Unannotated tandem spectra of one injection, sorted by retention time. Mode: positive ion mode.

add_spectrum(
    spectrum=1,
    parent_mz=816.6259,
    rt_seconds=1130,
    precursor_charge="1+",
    peaks=[(758.6879, 100), (631.4949, 18), (675.5290, 16), (758.0090, 11), (184.0277, 4), (629.6243, 3), (630.6762, 3), (756.7086, 3), (477.4181, 2), (560.5031, 2)]
)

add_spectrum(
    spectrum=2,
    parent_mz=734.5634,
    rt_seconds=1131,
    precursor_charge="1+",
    peaks=[(184.0613, 100), (185.0530, 31), (186.0437, 13), (482.3408, 5), (350.3077, 2)]
)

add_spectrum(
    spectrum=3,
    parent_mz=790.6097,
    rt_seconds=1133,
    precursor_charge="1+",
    peaks=[(649.5847, 100), (732.5768, 20), (605.6248, 16), (184.0288, 10), (648.9578, 6), (731.5672, 5), (730.6767, 3)]
)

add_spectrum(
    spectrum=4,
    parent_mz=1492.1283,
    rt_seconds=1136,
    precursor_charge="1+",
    peaks=[(759.5780, 100), (733.5773, 93), (760.5823, 57), (758.5386, 57), (732.5060, 51), (734.5728, 42), (773.5800, 13), (747.6122, 9), (772.5389, 9), (746.5317, 9), (748.6169, 8), (1433.1108, 8), (774.6575, 8), (916.6328, 6), (943.6915, 5), (941.9504, 5), (917.5499, 3), (1432.4191, 2)]
)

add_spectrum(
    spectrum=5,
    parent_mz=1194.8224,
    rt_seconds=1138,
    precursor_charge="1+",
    peaks=[(840.7063, 100), (731.5437, 90), (729.2516, 82), (784.5522, 65), (785.4309, 59), (675.4893, 53), (896.3307, 35), (619.3969, 32), (841.7244, 31), (897.4491, 30), (563.3202, 25), (787.5212, 16), (899.5689, 15), (727.7585, 15), (843.6025, 14), (953.4555, 8), (952.5229, 7), (786.2115, 7), (730.0222, 3)]
)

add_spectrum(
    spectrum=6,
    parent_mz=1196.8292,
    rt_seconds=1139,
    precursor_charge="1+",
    peaks=[(564.2333, 100), (732.4217, 78), (563.2301, 66), (676.3589, 65), (219.1753, 57), (620.2959, 57), (733.4246, 51), (677.3618, 47), (565.2366, 44), (619.2924, 34), (621.2993, 33), (901.6130, 31), (731.4246, 28), (675.3556, 27), (220.1785, 27), (789.4864, 26), (845.5510, 23), (788.4858, 21), (844.5471, 19), (900.6127, 17), (730.2922, 12), (731.3062, 11), (416.1809, 11), (415.1754, 10), (528.3021, 9), (472.2419, 8), (712.2831, 7), (787.4746, 7), (221.1820, 6), (899.6140, 6), (713.2955, 5), (527.3054, 5), (205.1238, 5), (769.3573, 5), (729.2963, 5), (824.4217, 4)]
)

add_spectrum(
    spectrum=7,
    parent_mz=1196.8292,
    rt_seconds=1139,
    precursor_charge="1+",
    peaks=[(842.2040, 100), (786.2683, 79), (785.2203, 71), (730.3647, 56), (732.5152, 52), (787.2354, 52), (731.4386, 50), (843.3208, 42), (729.4285, 40), (840.9908, 39), (676.4386, 39), (897.3612, 37), (898.3421, 36), (899.3437, 34), (733.5432, 30), (675.4462, 26), (620.3543, 22), (728.6925, 21), (677.5037, 21), (844.4675, 17), (954.2533, 16), (619.3320, 15), (900.5825, 13), (563.2758, 13), (788.5388, 12), (901.6510, 12), (839.9246, 12), (564.2832, 11), (621.4564, 9), (783.9707, 9), (896.3245, 8), (789.5267, 7), (955.3321, 7), (565.3589, 6), (845.7048, 5), (895.2155, 4)]
)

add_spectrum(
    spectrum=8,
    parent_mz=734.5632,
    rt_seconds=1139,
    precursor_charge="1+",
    peaks=[(184.0630, 100), (185.0804, 26), (186.0487, 11), (482.4133, 3)]
)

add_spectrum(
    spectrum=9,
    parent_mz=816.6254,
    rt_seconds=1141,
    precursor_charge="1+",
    peaks=[(631.5997, 100), (758.6395, 73), (757.9617, 13), (675.6213, 12), (630.8391, 9), (184.0841, 7), (756.7272, 4), (629.7462, 3), (632.4180, 2), (755.8716, 2)]
)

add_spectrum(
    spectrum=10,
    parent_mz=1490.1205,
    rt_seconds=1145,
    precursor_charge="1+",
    peaks=[(758.5634, 100), (732.5303, 88), (772.5623, 15), (746.5846, 13), (941.6437, 6), (1430.9950, 5), (915.6115, 5)]
)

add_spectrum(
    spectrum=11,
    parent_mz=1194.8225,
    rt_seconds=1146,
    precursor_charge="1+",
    peaks=[(841.0044, 100), (785.1383, 79), (729.1459, 64), (731.4145, 56), (675.3317, 42), (897.2559, 37), (619.2932, 24), (563.2625, 19), (843.4530, 12), (787.3967, 11), (899.6143, 11), (784.1219, 11), (896.2339, 8), (727.7894, 8), (839.0685, 6), (783.4543, 6), (952.8002, 6), (953.6256, 6), (786.1174, 5), (895.6295, 3), (782.4584, 3), (726.6569, 3), (894.9278, 3)]
)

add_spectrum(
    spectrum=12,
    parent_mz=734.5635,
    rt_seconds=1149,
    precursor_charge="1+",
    peaks=[(184.0319, 100), (185.0299, 27), (186.0121, 13)]
)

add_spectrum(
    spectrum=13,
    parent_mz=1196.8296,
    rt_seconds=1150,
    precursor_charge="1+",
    peaks=[(564.2349, 100), (620.2963, 70), (732.4232, 61), (676.3590, 54), (733.4288, 53), (219.1766, 43), (563.2311, 42), (677.3603, 35), (565.2344, 33), (184.0690, 32), (621.3007, 30), (789.4888, 28), (901.6169, 28), (675.3568, 27), (788.4882, 27), (619.2943, 27), (731.4215, 26), (220.1784, 25), (844.5454, 21), (133.0816, 20), (730.2966, 17), (845.5546, 15), (247.9968, 11), (1005.9414, 11), (919.0626, 10), (581.6213, 10), (473.2503, 10), (900.6039, 10), (172.9563, 10), (872.9800, 10), (338.3030, 10), (416.1783, 10), (344.3735, 10), (809.0269, 9), (211.8106, 9), (203.8244, 9)]
)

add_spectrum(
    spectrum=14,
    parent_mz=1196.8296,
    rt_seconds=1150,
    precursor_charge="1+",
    peaks=[(786.2404, 100), (842.2372, 90), (843.2717, 80), (730.3138, 74), (787.2491, 72), (732.4074, 67), (731.3379, 58), (729.3791, 53), (785.1312, 52), (898.3455, 51), (676.3683, 46), (841.3290, 45), (733.3879, 41), (899.3175, 36), (620.2554, 25), (677.3431, 24), (897.4069, 24), (675.3892, 20), (840.4496, 19), (728.4763, 19), (788.4908, 19), (564.3226, 16), (900.5174, 16), (563.1769, 15), (789.4382, 15), (619.3159, 13), (621.2515, 13), (901.6719, 12), (896.4172, 12), (783.9907, 12), (955.3537, 12), (954.3627, 11), (844.6453, 10), (845.5712, 10), (565.2830, 8), (919.5428, 8)]
)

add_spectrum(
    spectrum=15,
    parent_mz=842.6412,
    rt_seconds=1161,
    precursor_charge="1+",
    peaks=[(784.5760, 100), (657.6249, 20), (760.5610, 10), (783.6140, 6), (184.1499, 4), (701.6536, 4)]
)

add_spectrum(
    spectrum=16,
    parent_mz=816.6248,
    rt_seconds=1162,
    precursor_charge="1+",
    peaks=[(631.5319, 100), (675.5570, 23), (758.5106, 14), (183.9998, 12), (756.5413, 3), (757.5200, 3)]
)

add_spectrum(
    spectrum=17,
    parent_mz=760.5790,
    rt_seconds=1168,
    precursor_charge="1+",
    peaks=[(184.0744, 100), (185.0780, 23), (186.0787, 9)]
)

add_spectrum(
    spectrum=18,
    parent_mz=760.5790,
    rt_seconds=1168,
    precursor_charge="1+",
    peaks=[(184.0289, 100), (185.0269, 23), (186.0324, 6), (478.2766, 3), (701.5751, 3), (506.2757, 3)]
)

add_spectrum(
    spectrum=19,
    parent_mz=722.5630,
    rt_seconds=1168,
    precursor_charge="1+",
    peaks=[(184.0744, 100), (185.0779, 26), (186.0787, 11), (722.5594, 5)]
)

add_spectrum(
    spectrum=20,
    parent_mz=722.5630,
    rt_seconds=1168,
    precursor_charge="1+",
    peaks=[(184.0242, 100), (185.0147, 31), (186.0183, 14), (598.4911, 12), (705.4443, 4)]
)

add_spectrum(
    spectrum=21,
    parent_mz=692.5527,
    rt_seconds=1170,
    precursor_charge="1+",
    peaks=[(184.0742, 100), (185.0778, 26), (186.0786, 11), (692.5620, 7), (184.0537, 3)]
)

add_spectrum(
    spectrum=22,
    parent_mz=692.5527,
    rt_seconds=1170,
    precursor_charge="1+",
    peaks=[(184.0590, 100), (185.0641, 28), (186.0492, 13), (451.3794, 4), (452.3171, 3)]
)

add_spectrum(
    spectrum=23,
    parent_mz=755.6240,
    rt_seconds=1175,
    peaks=[(183.9931, 100), (185.0015, 26), (696.4420, 15), (186.0014, 9), (695.4075, 6), (572.5638, 4)]
)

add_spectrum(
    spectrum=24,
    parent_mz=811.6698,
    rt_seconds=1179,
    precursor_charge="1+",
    peaks=[(753.6893, 100), (184.0401, 62), (714.6894, 16), (185.1131, 16), (752.9781, 13), (725.7380, 11), (186.1297, 10), (794.6705, 10), (528.3555, 9), (769.6703, 8), (605.6537, 8), (768.2825, 6), (626.7513, 5), (207.9759, 5), (793.6041, 4), (754.5143, 3), (604.7784, 3), (529.4612, 3), (743.7108, 3), (464.3698, 2), (803.0778, 2)]
)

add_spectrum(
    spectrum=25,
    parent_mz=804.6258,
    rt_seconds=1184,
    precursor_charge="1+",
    peaks=[(746.6470, 100), (619.5518, 79), (663.5330, 58), (605.6439, 57), (184.0368, 15), (745.7592, 9), (631.5336, 5), (604.6052, 3), (761.3348, 3), (786.3773, 2)]
)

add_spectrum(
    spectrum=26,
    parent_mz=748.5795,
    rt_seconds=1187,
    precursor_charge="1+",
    peaks=[(184.0745, 100), (185.0781, 25), (186.0788, 10)]
)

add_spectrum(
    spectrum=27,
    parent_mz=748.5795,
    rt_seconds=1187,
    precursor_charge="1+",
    peaks=[(184.0497, 100), (364.2786, 34), (185.0456, 28), (385.3096, 17), (186.0632, 9), (730.5425, 7), (624.5809, 4)]
)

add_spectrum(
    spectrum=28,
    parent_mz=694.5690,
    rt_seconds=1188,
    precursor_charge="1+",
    peaks=[(184.0744, 100), (185.0780, 28), (186.0788, 14)]
)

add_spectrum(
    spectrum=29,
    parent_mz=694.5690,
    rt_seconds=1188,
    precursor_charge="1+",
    peaks=[(184.0100, 100), (185.0330, 30), (186.0349, 14)]
)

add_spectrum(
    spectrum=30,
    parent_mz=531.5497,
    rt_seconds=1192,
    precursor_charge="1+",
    peaks=[(271.3141, 100), (289.3246, 20), (259.3137, 14), (105.0006, 4), (513.5408, 3), (506.0469, 2), (244.8918, 2)]
)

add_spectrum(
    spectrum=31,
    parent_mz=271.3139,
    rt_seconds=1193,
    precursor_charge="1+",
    peaks=[(82.0578, 100), (121.1187, 5), (67.0137, 4), (85.0977, 4), (106.9993, 3)]
)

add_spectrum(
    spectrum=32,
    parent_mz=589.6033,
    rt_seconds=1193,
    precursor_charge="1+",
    peaks=[(531.5071, 100), (513.5928, 65), (561.6808, 33), (589.6047, 32), (321.3175, 31), (251.2779, 28), (163.1814, 21), (315.3810, 20), (529.4288, 16), (571.7662, 14), (215.1967, 13), (359.4353, 12), (233.2732, 12), (201.2411, 12), (547.5113, 10), (265.2825, 9), (533.6882, 7), (314.1873, 7), (393.2935, 6), (338.3851, 6), (574.4144, 3)]
)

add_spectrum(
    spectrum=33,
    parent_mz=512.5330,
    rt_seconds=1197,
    peaks=[(270.3075, 100), (512.5332, 26), (289.3247, 26), (288.3185, 25), (271.3134, 17), (258.3075, 10), (242.2487, 5), (482.5245, 3), (494.5260, 3), (184.0666, 3), (270.2841, 2)]
)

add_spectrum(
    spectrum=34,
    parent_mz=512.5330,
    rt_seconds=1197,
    peaks=[(271.3296, 100), (495.5689, 73), (289.3480, 43), (494.6961, 15), (270.3158, 13), (483.6665, 11), (242.2573, 7), (269.2804, 2), (493.7093, 2)]
)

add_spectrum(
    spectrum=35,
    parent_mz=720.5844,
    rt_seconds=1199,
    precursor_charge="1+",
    peaks=[(184.0745, 100), (185.0780, 25), (186.0788, 11)]
)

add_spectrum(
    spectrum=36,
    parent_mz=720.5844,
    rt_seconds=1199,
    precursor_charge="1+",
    peaks=[(184.0320, 100), (185.0397, 25), (186.0663, 12), (677.4884, 4)]
)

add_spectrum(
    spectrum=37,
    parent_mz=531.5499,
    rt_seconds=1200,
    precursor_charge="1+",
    peaks=[(271.3139, 100), (289.3244, 24), (259.3158, 12), (105.0012, 7), (324.0058, 6), (455.1012, 6), (160.9437, 4), (416.0952, 3), (432.8411, 3), (220.8053, 3), (124.9896, 3), (195.1733, 3), (144.1044, 3), (210.8568, 3), (97.0933, 3)]
)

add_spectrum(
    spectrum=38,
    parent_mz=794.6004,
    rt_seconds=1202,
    peaks=[(735.5234, 100), (184.0539, 76), (611.5809, 19), (185.0821, 17), (186.0585, 5), (553.3846, 4), (653.5983, 3), (552.4014, 2), (554.4490, 2)]
)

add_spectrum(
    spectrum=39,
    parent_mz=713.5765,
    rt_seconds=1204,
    peaks=[(572.6310, 100), (571.6755, 16), (570.6116, 12)]
)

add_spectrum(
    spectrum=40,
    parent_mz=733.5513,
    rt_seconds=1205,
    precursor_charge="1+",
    peaks=[(164.0093, 100), (570.5505, 84), (592.5325, 77), (120.9668, 55), (184.0744, 21), (690.5098, 18), (448.2840, 9), (145.9986, 5), (272.2983, 4), (733.5522, 4), (225.2227, 3), (401.2086, 3), (610.5440, 3), (185.0779, 3), (419.2189, 3)]
)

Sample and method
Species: Homo sapiens
Instrument: LTQ Orbitrap Velos
Study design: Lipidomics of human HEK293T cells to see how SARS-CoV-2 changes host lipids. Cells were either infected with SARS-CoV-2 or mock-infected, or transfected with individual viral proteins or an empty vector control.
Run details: strain: HEK293T; material: cells; time: 48 h
Dataset: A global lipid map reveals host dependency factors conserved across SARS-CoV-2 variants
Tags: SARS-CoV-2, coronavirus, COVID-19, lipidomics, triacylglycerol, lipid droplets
